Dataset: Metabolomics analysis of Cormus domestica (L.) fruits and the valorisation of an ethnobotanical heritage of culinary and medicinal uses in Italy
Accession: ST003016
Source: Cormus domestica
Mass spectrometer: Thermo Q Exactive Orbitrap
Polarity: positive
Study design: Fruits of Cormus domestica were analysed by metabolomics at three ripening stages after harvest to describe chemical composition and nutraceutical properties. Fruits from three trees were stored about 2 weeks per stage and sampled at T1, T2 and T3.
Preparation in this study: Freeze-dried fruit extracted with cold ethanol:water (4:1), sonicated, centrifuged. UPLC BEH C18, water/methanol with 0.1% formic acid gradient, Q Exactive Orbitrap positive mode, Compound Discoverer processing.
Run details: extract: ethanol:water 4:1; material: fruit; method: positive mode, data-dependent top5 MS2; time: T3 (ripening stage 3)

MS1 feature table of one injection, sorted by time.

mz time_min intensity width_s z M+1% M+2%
369.1881 6.44 1.9e6 14 1 19 -
135.9817 6.44 1.2e6 220 - - -
207.0988 6.44 1.1e6 15 - - -
433.2040 6.44 9.4e5 3 - - -
265.1408 6.44 9.1e5 6 - - -
329.1933 6.44 8.0e5 7 - - -
185.1175 6.44 5.0e5 7 - - -
379.1723 6.44 4.8e5 14 - - -
339.1412 6.45 2.3e6 6 - - -
329.2431 6.45 1.1e6 3 - - -
271.1537 6.45 7.8e5 11 - - -
334.1857 6.45 7.2e5 6 - - -
518.8905 6.47 6.3e6 4 2 69 -
529.8815 6.47 5.4e6 4 2 56 -
293.1357 6.47 3.1e6 7 1 16 -
323.1463 6.47 2.9e6 5 1 17 -
540.8725 6.47 2.4e6 4 2 58 -
167.1066 6.47 9.6e5 67 - - -
249.1459 6.47 9.3e5 5 - - -
318.1908 6.47 7.9e5 4 - - -
346.5973 6.47 6.9e5 3 - - -
209.1534 6.47 6.1e5 7 - - -
453.3432 6.48 6.5e6 4 2 50 -
399.1986 6.48 5.0e6 3 1 18 -
464.3342 6.48 4.9e6 3 2 64 -
211.0937 6.48 2.7e6 5 - - -
181.1221 6.48 2.1e6 5 - - -
215.1640 6.48 2.0e6 3 - - -
385.1830 6.48 1.1e6 14 - - -
609.2301 6.48 9.6e5 2 - - -
287.1018 6.48 9.4e5 4 - - -
367.1725 6.48 9.0e5 15 - - -
203.1275 6.48 8.9e5 5 - - -
189.1120 6.48 8.2e5 5 - - -
215.1278 6.48 6.9e5 5 - - -
436.2174 6.48 6.6e5 3 - - -
179.1428 6.48 6.0e5 5 - - -
339.1778 6.48 6.0e5 14 - - -
197.1534 6.48 5.1e5 9 - - -
227.1276 6.49 5.3e6 7 1 14 -
249.1095 6.49 3.5e6 5 1 11 -
441.1729 6.49 1.5e6 6 - - -
239.1617 6.49 1.3e6 11 - - -
297.1673 6.49 1.3e6 7 - - -
387.1987 6.49 8.7e5 8 - - -
291.1565 6.49 7.3e5 9 - - -
475.3251 6.49 5.6e5 3 - - -
153.1272 6.51 3.8e6 5 1 13 -
281.1722 6.51 1.6e6 6 - - -
353.1932 6.51 9.2e5 7 - - -
283.1878 6.51 8.2e5 6 - - -
365.1568 6.51 6.8e5 14 - - -
129.0520 6.52 4.2e6 15 - - -
327.1412 6.52 1.7e6 5 1 17 -
241.2033 6.54 2.3e6 3 - - -
140.0680 6.54 1.2e6 13 - - -
115.0388 6.54 1.2e6 48 - - -
162.9915 6.54 1.2e6 6 - - -
351.1775 6.54 8.9e5 15 - - -
211.1329 6.54 8.4e5 16 - - -
403.2300 6.54 5.1e5 7 - - -
313.1620 6.55 8.7e5 9 - - -
457.2405 6.55 6.0e5 10 - - -
439.2300 6.55 5.9e5 12 - - -
200.2007 6.55 5.6e5 5 - - -
297.1961 6.55 5.1e5 6 - - -
159.0803 6.56 2.0e6 3 - - -
293.1721 6.56 9.2e5 15 - - -
330.2273 6.56 8.4e5 6 - - -
383.2039 6.56 6.9e5 18 - - -
353.1568 6.56 5.3e5 15 - - -
295.1514 6.58 4.1e6 3 - - -
307.1513 6.58 2.3e6 5 - - -
213.1459 6.58 1.7e6 3 - - -
318.1910 6.58 1.7e6 3 - - -
90.9765 6.58 1.5e6 16 - - -
381.1881 6.58 1.5e6 10 1 20 -
355.1724 6.58 1.2e6 3 - - -
302.1961 6.58 1.2e6 5 - - -
346.2221 6.58 1.1e6 3 - - -
267.1589 6.58 1.0e6 5 - - -
365.1934 6.58 6.1e5 5 - - -
285.1694 6.58 5.6e5 15 - - -
443.2248 6.58 5.5e5 13 - - -
207.1379 6.58 5.4e5 5 - - -
247.0625 6.59 6.5e6 3 - - -
257.0536 6.59 5.0e6 4 1 16 62
254.0571 6.59 2.4e6 4 - - -
247.1388 6.59 2.3e6 3 - - -
215.1126 6.59 1.6e6 3 - - -
249.0628 6.59 1.5e6 3 - - -
278.0809 6.59 1.4e6 4 - - -
144.1381 6.59 8.2e5 6 - - -
277.7174 6.59 7.5e5 3 - - -
256.0549 6.59 6.5e5 3 - - -
287.0828 6.59 6.4e5 3 - - -
249.1008 6.60 2.6e6 3 - - -
147.1377 6.60 1.0e6 3 - - -
360.2889 6.60 9.9e5 3 - - -
201.1483 6.60 7.4e5 7 - - -
197.1172 6.60 5.3e5 8 - - -
428.7563 6.61 6.0e6 4 2 65 -
424.7614 6.61 5.3e6 4 2 44 -
153.1272 6.61 4.7e6 5 1 15 -
809.6221 6.61 4.7e6 4 1 49 -
441.1728 6.61 3.9e6 4 - - -
436.2172 6.61 3.6e6 4 - - -
99.1991 6.61 2.9e6 3 - - -
90.5059 6.61 2.8e6 5 - - -
88.0652 6.61 2.3e6 3 - - -
88.0635 6.61 2.3e6 3 - - -
830.5512 6.61 2.0e6 4 1 47 -
811.5690 6.61 1.9e6 3 - - -
397.3249 6.61 1.4e6 3 - - -
90.6191 6.61 1.3e6 3 - - -
408.7817 6.61 1.3e6 3 - - -
422.7616 6.61 1.3e6 3 - - -
90.6175 6.61 1.1e6 4 - - -
431.7828 6.61 1.1e6 3 - - -
99.3244 6.61 9.9e5 3 - - -
461.7526 6.61 9.4e5 3 - - -
426.7714 6.61 9.3e5 5 - - -
429.7559 6.63 5.1e6 4 2 44 -
575.4326 6.63 3.3e6 3 2 74 -
90.5077 6.63 2.7e6 4 - - -
427.2576 6.63 2.6e6 4 - - -
419.3296 6.63 2.3e6 4 2 53 -
423.2569 6.63 2.3e6 3 - - -
439.2692 6.63 1.6e6 3 2 46 -
430.3215 6.63 1.5e6 5 2 49 -
409.2825 6.63 1.1e6 3 - - -
882.5639 6.63 9.7e5 3 - - -
483.7626 6.63 8.5e5 4 - - -
457.7532 6.63 6.6e5 3 - - -
134.9963 6.64 4.9e6 3 - - -
452.7764 6.64 2.8e6 5 2 50 -
353.1450 6.64 2.6e6 3 1 32 -
449.7678 6.64 1.9e6 5 2 61 -
837.6527 6.64 1.8e6 5 1 59 -
383.9570 6.64 1.4e6 3 - - -
141.1272 6.64 1.0e6 4 - - -
486.7707 6.64 8.0e5 4 - - -
299.1465 6.64 6.1e5 6 - - -
299.1849 6.64 5.1e5 14 - - -
299.1100 6.66 3.4e6 4 - - -
509.8853 6.66 3.2e6 4 2 61 -
209.1534 6.66 2.8e6 4 - - -
231.1353 6.66 1.7e6 3 - - -
191.1429 6.66 1.4e6 4 - - -
340.2593 6.66 9.9e5 3 - - -
277.1282 6.66 9.3e5 3 - - -
137.1323 6.66 8.6e5 9 - - -
301.1625 6.67 2.8e6 3 - - -
520.8761 6.67 1.8e6 4 2 68 -
395.7931 6.67 7.9e5 5 - - -
237.1846 6.67 7.4e5 4 - - -
279.1202 6.67 7.4e5 7 - - -
469.2765 6.67 7.3e5 3 - - -
127.0752 6.67 5.8e5 88 - - -
207.1352 6.68 4.2e6 4 - - -
253.1407 6.68 3.4e6 4 - - -
269.1357 6.68 1.9e6 5 - - -
185.1534 6.68 1.9e6 4 - - -
295.1879 6.68 1.8e6 3 - - -
355.1724 6.68 1.4e6 4 - - -
213.1484 6.68 1.3e6 4 - - -
197.1142 6.68 1.3e6 6 - - -
211.0936 6.68 1.3e6 6 - - -
327.1778 6.68 1.1e6 11 - - -
165.0909 6.68 9.9e5 5 - - -
199.1691 6.68 6.3e5 9 - - -
239.1615 6.70 1.9e6 11 - - -
167.1428 6.70 1.9e6 4 - - -
263.1252 6.70 1.3e6 6 - - -
237.1095 6.70 1.2e6 5 - - -
283.1878 6.70 5.6e5 9 - - -
117.0908 6.72 1.4e6 31 - - -
140.0680 6.72 1.1e6 9 - - -
367.1724 6.72 9.3e5 11 - - -
309.2270 6.72 8.5e5 9 - - -
397.1830 6.72 8.4e5 11 - - -
241.1770 6.72 5.2e5 6 - - -
293.1357 6.74 3.1e6 6 1 14 -
323.1463 6.74 2.9e6 7 1 17 -
331.2088 6.74 2.1e6 9 - - -
325.1619 6.74 1.4e6 8 - - -
339.1411 6.74 1.4e6 4 - - -
373.1468 6.74 1.1e6 3 - - -
318.1909 6.74 9.9e5 3 - - -
316.2117 6.74 7.6e5 5 - - -
346.2221 6.74 7.5e5 4 - - -
350.2170 6.74 7.4e5 7 - - -
368.1913 6.74 7.2e5 3 - - -
322.1858 6.74 5.7e5 8 - - -
395.2037 6.74 4.8e5 11 - - -
327.1412 6.75 5.8e6 6 1 14 -
279.1565 6.75 2.3e6 4 - - -
143.0336 6.75 1.0e6 15 - - -
321.1670 6.75 8.7e5 11 - - -
343.1153 6.75 6.8e5 5 - - -
